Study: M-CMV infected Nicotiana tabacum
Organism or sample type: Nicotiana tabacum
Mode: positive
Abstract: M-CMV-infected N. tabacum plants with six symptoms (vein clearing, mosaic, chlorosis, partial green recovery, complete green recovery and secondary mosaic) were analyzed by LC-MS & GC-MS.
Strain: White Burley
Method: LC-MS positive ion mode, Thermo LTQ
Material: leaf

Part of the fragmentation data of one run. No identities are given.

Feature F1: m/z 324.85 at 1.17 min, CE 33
163.16=100%
307.18=84%
306.37=49%
289.28=22%
278.06=17%
111.88=15%
288.41=13%
177.98=12%
305.41=11%
291.99=10%
308.15=9%
279.14=9%
236.99=9%
314.88=9%
250.12=8%
152.97=8%
100.16=8%
223.32=8%
233.27=7%
268.29=7%
276.67=7%
205.27=6%

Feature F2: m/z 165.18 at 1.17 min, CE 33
133.03=100%
106.91=45%
106.00=22%
132.08=19%
131.04=11%
121.01=11%
84.92=7%
83.93=6%
134.09=5%
119.93=3%

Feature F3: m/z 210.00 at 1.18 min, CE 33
192.90=100%
174.92=6%

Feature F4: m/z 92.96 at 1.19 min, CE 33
93.09=100%
74.95=7%
82.91=6%

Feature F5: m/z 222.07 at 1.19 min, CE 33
186.86=100%
205.00=15%
204.05=13%
168.96=12%
112.92=9%

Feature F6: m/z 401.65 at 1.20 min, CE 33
383.54=100%
205.06=72%
210.01=71%
300.99=34%
340.03=26%
382.48=22%
163.11=21%
356.55=18%
302.93=17%
364.99=15%
242.33=15%
393.48=15%
319.93=13%
272.93=12%
222.47=12%
295.16=11%
127.59=10%
343.38=9%
192.87=9%
198.30=8%
317.45=8%
318.36=8%

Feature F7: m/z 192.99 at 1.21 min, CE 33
175.01=100%
147.05=6%

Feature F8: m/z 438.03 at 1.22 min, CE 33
394.09=100%

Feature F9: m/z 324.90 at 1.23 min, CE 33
163.04=100%
307.08=26%
306.06=21%
291.98=13%
308.16=7%
289.29=5%
222.75=5%
293.03=5%
99.98=4%
286.48=4%
279.01=4%
288.40=4%
164.27=3%
314.85=3%

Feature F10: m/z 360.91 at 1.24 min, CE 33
163.15=100%
342.26=36%
343.32=35%
324.37=20%
325.14=19%
344.12=15%
147.05=12%
351.21=10%
228.12=10%
295.36=9%
218.96=8%
316.34=7%
323.40=7%
319.85=6%
304.45=6%
130.12=5%
213.00=5%
150.07=5%
328.86=4%
285.85=4%
351.98=4%
326.39=4%

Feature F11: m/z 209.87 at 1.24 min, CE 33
192.87=100%
175.04=6%

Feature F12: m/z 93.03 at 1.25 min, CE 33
92.90=100%
74.98=17%
70.04=5%
57.16=3%

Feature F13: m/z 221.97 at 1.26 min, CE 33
186.85=100%
204.69=14%
203.93=11%
168.91=10%
112.88=8%

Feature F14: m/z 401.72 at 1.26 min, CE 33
210.09=100%
384.20=62%
385.16=49%
205.04=44%
383.23=40%
222.70=25%
214.92=21%
370.48=20%
382.27=19%
366.35=18%
186.46=16%
174.94=16%
240.17=14%
187.26=13%
250.50=12%
192.98=11%
330.27=10%
386.44=10%
272.42=9%
367.20=9%
309.44=9%
301.32=8%

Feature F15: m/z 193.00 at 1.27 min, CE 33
174.83=100%
146.99=5%

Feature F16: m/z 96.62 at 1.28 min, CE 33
96.92=100%
69.03=1%

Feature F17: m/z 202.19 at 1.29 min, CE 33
101.92=100%
146.12=10%
61.95=7%

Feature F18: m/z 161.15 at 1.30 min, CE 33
160.98=100%
117.88=8%
143.03=2%
145.90=1%
144.14=1%
99.91=1%
129.96=1%
118.94=1%
132.93=1%
142.05=1%
125.00=1%

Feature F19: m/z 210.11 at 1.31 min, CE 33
192.90=100%
174.98=5%

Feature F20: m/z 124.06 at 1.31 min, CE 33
106.93=100%
123.94=6%

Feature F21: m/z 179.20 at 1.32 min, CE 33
131.91=100%
147.98=12%
132.99=9%
129.98=6%
161.03=6%
162.04=5%
120.02=4%

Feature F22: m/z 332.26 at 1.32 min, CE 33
314.31=100%
315.26=12%
170.01=8%
152.00=6%

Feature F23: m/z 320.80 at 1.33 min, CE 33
187.02=100%
303.33=55%
288.21=40%
302.02=27%
161.02=25%
159.04=24%
292.63=20%
274.14=19%
312.81=14%
276.19=12%
188.11=12%
275.25=12%
305.76=11%
182.83=11%
284.97=11%
312.07=11%
225.87=10%
276.99=10%
264.48=10%
163.24=10%
210.71=9%
215.36=9%

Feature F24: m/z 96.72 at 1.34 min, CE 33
96.95=100%
69.01=1%

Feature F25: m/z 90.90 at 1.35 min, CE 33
90.87=100%
61.65=6%
72.92=4%

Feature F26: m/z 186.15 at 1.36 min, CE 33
169.03=100%
140.09=20%
168.05=4%

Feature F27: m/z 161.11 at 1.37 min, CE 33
144.02=100%
161.05=35%
106.99=25%
106.00=5%
131.95=5%

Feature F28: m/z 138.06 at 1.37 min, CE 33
120.94=100%

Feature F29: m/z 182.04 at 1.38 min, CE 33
164.95=100%
135.94=24%

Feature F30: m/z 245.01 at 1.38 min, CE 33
112.82=100%

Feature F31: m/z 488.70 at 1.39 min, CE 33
245.06=100%

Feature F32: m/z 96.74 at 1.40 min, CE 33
96.99=100%
95.94=46%

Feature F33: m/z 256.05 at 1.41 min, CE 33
238.92=100%

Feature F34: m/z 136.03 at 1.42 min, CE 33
118.83=100%
135.94=13%
89.07=4%

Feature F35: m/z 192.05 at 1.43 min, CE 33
174.91=100%

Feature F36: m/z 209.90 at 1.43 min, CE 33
192.92=100%
174.92=6%
177.88=5%
200.19=4%

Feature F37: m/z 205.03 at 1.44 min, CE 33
188.02=100%
187.11=41%
186.12=16%
170.07=13%
169.20=3%

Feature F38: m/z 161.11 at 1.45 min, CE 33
144.05=100%
106.98=25%
161.00=11%
143.14=10%
132.09=9%
105.97=7%
129.97=4%
142.02=3%
146.09=3%
133.01=3%

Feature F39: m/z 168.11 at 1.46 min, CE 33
150.97=100%
125.95=60%
150.34=17%
151.95=5%
134.99=5%
168.09=5%
126.89=3%

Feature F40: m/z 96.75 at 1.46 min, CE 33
96.89=100%
95.95=57%

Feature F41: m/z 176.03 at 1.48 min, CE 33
129.94=100%
159.02=3%

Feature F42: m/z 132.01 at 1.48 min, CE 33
85.91=100%
131.97=3%

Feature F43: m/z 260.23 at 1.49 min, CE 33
128.97=100%
243.24=75%
242.26=27%
146.01=21%
83.97=21%
147.08=17%
213.11=7%
197.21=4%
159.05=4%
241.27=3%

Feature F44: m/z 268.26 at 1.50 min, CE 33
135.99=100%
137.01=5%

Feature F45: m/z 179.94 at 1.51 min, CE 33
162.98=100%
132.94=29%
133.87=15%
161.91=15%
161.00=14%
148.07=9%
131.93=8%
146.85=7%
151.08=6%
117.07=3%

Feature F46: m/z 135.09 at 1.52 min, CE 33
89.00=100%
135.03=8%

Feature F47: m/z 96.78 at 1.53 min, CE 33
96.91=100%
95.81=74%

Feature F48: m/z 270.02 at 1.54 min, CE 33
135.15=100%
88.96=3%

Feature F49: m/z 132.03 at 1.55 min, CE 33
85.91=100%
132.13=5%

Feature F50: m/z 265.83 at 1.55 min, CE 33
233.97=100%
176.00=61%
190.08=46%
251.41=27%
257.40=25%
247.35=21%
248.13=17%
218.86=16%
220.00=16%
249.13=11%
203.25=6%
252.15=6%
200.20=5%
175.36=5%
135.30=5%
178.61=5%
202.17=5%
224.09=5%
216.00=4%
205.28=4%
188.01=4%
132.05=4%

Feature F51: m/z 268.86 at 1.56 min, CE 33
136.91=100%
135.01=32%
251.26=20%
136.17=11%
134.03=9%
250.14=7%
233.27=4%
224.23=4%
154.20=3%

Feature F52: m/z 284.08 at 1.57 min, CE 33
151.92=100%
265.21=5%
267.07=4%

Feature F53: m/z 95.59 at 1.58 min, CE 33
94.91=100%
95.86=91%

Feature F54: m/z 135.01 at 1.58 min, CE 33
88.85=100%
135.11=5%

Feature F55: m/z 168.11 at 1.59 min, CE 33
151.00=100%

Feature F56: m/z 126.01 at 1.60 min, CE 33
108.95=100%
125.89=11%

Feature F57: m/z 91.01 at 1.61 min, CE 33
90.85=100%
72.92=2%

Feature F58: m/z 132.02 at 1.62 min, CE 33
85.95=100%
131.97=39%
114.02=9%
112.95=5%

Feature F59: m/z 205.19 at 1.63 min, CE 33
187.06=100%
186.02=43%
169.99=33%
157.96=17%
187.99=10%
169.06=9%
148.96=6%
174.07=5%
160.00=4%

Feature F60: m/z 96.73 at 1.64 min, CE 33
97.01=100%
68.78=1%

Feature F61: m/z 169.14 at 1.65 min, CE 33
151.98=100%
123.03=27%
141.13=3%

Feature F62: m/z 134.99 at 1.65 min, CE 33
88.93=100%
134.96=9%

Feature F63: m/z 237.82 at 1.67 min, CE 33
213.09=100%
185.18=50%
71.90=26%
147.09=14%
214.18=12%
226.03=6%
186.20=6%
130.01=4%
129.04=4%
228.72=4%
